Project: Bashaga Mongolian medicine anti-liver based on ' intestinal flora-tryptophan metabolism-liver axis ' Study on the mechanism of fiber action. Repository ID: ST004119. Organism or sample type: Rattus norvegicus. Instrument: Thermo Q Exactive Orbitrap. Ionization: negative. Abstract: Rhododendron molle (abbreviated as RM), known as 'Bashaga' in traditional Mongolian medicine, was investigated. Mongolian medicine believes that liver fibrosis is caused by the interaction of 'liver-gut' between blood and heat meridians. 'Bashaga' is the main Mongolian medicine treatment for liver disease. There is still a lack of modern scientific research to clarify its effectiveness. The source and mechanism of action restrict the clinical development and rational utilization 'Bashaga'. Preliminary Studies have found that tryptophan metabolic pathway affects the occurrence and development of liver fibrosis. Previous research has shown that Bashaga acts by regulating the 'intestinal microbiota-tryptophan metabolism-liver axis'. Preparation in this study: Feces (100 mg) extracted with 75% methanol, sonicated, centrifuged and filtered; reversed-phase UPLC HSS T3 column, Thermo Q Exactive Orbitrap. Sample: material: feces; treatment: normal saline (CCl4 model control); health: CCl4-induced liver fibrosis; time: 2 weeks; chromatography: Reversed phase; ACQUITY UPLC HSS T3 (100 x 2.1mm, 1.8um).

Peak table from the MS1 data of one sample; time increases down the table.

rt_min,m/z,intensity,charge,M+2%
3.50,171.065,1.9e6,-,-
3.50,319.068,1.6e6,-,-
3.53,273.171,2.3e6,-,-
3.53,347.114,2.0e6,1,-
3.53,357.098,1.6e6,-,-
3.57,389.124,7.3e7,1,3
3.57,187.097,1.2e7,1,-
3.57,329.103,8.3e6,1,-
3.57,359.114,1.3e6,1,-
3.57,411.106,1.2e6,-,-
3.57,271.192,1.2e6,-,-
3.57,319.122,8.3e5,-,-
3.57,431.044,8.0e5,-,-
3.57,365.233,7.7e5,-,-
3.57,452.120,7.1e5,1,-
3.57,433.150,6.7e5,-,-
3.57,291.091,6.2e5,-,-
3.57,489.049,5.7e5,-,-
3.57,351.112,5.5e5,-,-
3.57,293.107,5.1e5,-,-
3.60,345.228,3.7e6,1,-
3.60,345.134,2.8e6,1,-
3.60,297.077,2.3e6,-,-
3.60,389.164,1.8e6,1,-
3.60,317.197,1.6e6,1,-
3.60,419.135,1.5e6,1,-
3.60,389.255,1.4e6,1,-
3.60,491.286,1.3e6,-,-
3.60,235.064,8.6e5,-,-
3.60,601.229,7.6e5,1,-
3.60,493.301,6.7e5,-,-
3.60,420.214,6.7e5,-,-
3.60,378.120,6.2e5,-,-
3.60,387.149,6.1e5,-,-
3.60,527.323,6.1e5,1,-
3.60,299.186,6.0e5,-,-
3.60,411.239,5.7e5,1,-
3.60,385.223,5.6e5,1,-
3.60,645.255,5.3e5,-,-
3.60,381.229,5.1e5,-,-
3.60,339.181,5.0e5,-,-
3.60,315.181,5.0e5,-,-
3.60,439.187,5.0e5,-,-
3.64,303.218,1.4e6,-,-
3.64,481.317,7.6e5,1,-
3.64,419.081,5.3e5,-,-
3.64,512.268,5.2e5,-,-
3.64,349.202,5.0e5,-,-
3.67,375.145,8.7e6,1,-
3.67,361.166,3.9e6,1,-
3.67,423.275,1.2e6,-,-
3.67,199.097,1.0e6,-,-
3.67,407.174,9.9e5,1,-
3.67,355.122,9.9e5,-,-
3.67,385.133,7.2e5,-,-
3.67,391.271,6.0e5,-,-
3.67,409.223,4.9e5,1,-
3.67,581.166,4.8e5,1,-
3.71,583.182,3.8e6,1,8
3.71,393.195,2.3e6,1,-
3.71,393.276,1.6e6,-,-
3.71,377.124,1.5e6,-,-
3.71,456.272,1.5e6,-,-
3.71,387.239,1.5e6,1,-
3.71,633.293,1.4e6,1,-
3.71,237.113,1.2e6,-,-
3.71,421.259,1.1e6,1,-
3.71,375.265,1.0e6,-,-
3.71,439.282,1.0e6,1,-
3.71,301.202,8.8e5,-,-
3.71,227.092,7.3e5,-,-
3.71,485.221,7.2e5,1,-
3.71,132.867,7.0e5,-,-
3.71,467.265,6.9e5,1,-
3.71,375.275,6.3e5,1,-
3.71,341.197,5.0e5,-,-
3.71,155.107,4.9e5,-,-
3.78,201.113,1.3e7,1,-
3.78,435.166,2.7e6,1,-
3.78,363.145,1.6e6,-,-
3.78,673.291,1.3e6,1,-
3.78,283.061,1.2e6,-,-
3.78,391.178,1.1e6,-,-
3.78,330.106,1.1e6,-,-
3.78,331.119,7.3e5,-,-
3.82,359.270,2.1e6,1,-
3.82,405.156,2.1e6,-,-
3.82,363.218,2.1e6,1,-
3.82,365.233,2.1e6,-,-
3.82,409.190,2.1e6,1,-
3.82,567.263,1.0e6,1,-
3.82,489.322,9.1e5,1,-
3.82,143.864,8.6e5,-,-
3.82,365.197,8.4e5,1,-
3.82,281.139,7.8e5,-,-
3.82,377.281,6.6e5,-,-
3.82,585.235,6.5e5,-,-
3.82,424.290,5.9e5,-,-
3.89,629.260,5.7e5,-,-
3.89,613.229,5.0e5,1,68
